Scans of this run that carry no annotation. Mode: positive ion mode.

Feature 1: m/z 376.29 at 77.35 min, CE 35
142.8722 8
175.1281 6
183.1505 12
209.2209 11
211.9849 9
258.8036 5
266.8397 7
272.2473 6
284.7755 7
293.0178 7
299.0239 7
300.9970 8
325.0878 6
326.9786 22
341.1491 100
358.2195 55
359.1229 69
366.7744 5

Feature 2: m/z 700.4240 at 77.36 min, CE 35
269.0688 11
313.1280 9
343.2563 6
369.7225 5
579.4047 7
590.9979 4
595.2498 11
665.3409 5
676.8742 7
683.2231 100
691.0236 9

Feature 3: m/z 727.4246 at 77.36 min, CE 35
335.3782 18
352.7948 31
358.2984 21
530.5268 41
595.2080 47
611.5460 46
618.5786 56
621.3975 100
639.1367 50
669.2117 44
673.6656 71
691.1223 27
709.4391 70

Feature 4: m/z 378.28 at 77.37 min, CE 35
158.9229 11
161.1989 15
205.2629 8
216.1430 13
231.2333 8
253.1810 12
278.0807 12
288.9353 42
307.3409 15
329.3315 8
332.1544 12
333.3318 43
337.1660 38
343.0953 9
355.2542 21
360.3586 100
361.0702 50
369.9644 12

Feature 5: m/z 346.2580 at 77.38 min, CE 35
118.8560 10
165.1330 13
185.1161 6
193.1716 20
204.9532 13
211.1019 22
216.8411 20
224.9594 6
253.1161 48
265.2957 7
275.2699 55
305.1548 16
310.3440 32
311.1587 13
327.8151 13
329.1148 100

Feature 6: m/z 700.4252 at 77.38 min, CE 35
220.7813 6
313.2708 5
335.3686 7
387.3212 7
445.2008 6
473.2965 11
532.8428 9
579.4003 5
595.4129 9
639.2909 5
683.2971 100

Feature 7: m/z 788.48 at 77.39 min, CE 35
269.1086 5
295.2883 5
313.2800 6
353.1381 7
577.4405 5
605.4832 5
639.4716 7
672.1160 8
771.3656 100
774.5585 6

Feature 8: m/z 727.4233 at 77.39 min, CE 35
209.1795 57
269.0800 100
312.8047 30
405.0879 44
441.5212 37
445.2979 54
463.3105 34
465.5409 43
515.3125 34
545.3356 93
589.6658 28
623.3918 58
639.7637 36
653.4438 52
681.2421 53
683.2853 30
691.7636 41
721.9127 53

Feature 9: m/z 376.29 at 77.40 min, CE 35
125.0977 12
154.9766 15
181.1245 27
185.0106 16
193.0912 12
209.0684 18
263.1084 8
287.0732 9
291.2492 11
295.1882 7
324.8672 17
327.3761 31
335.0343 11
339.8505 10
341.3213 100
347.1980 12
358.3738 51
359.1773 57

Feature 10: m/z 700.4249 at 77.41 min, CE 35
551.2067 4
595.7862 4
639.4363 4
656.5939 4
683.2713 100

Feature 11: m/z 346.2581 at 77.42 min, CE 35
112.9334 14
141.1358 11
153.0729 29
168.9156 10
191.0609 11
193.1589 23
203.2021 15
211.1989 12
251.1092 21
253.2426 30
275.2419 30
297.1332 13
300.0280 15
310.3572 34
311.0009 63
328.1960 100
329.0607 75
334.2270 16

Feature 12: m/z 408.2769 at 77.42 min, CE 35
128.9306 10
173.1690 15
211.1147 9
265.1866 26
267.1971 19
299.0864 16
323.3371 12
325.3220 9
341.3586 33
342.7245 18
345.1538 10
355.1027 11
359.1235 69
363.2362 11
372.9449 17
376.7827 9
390.3192 100
391.3164 54

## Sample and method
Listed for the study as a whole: food metagenome, blank sample
MS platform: LTQ-FT (Thermo Fisher Scientific)
Run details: organism: food metagenome; food: Yogurt
Data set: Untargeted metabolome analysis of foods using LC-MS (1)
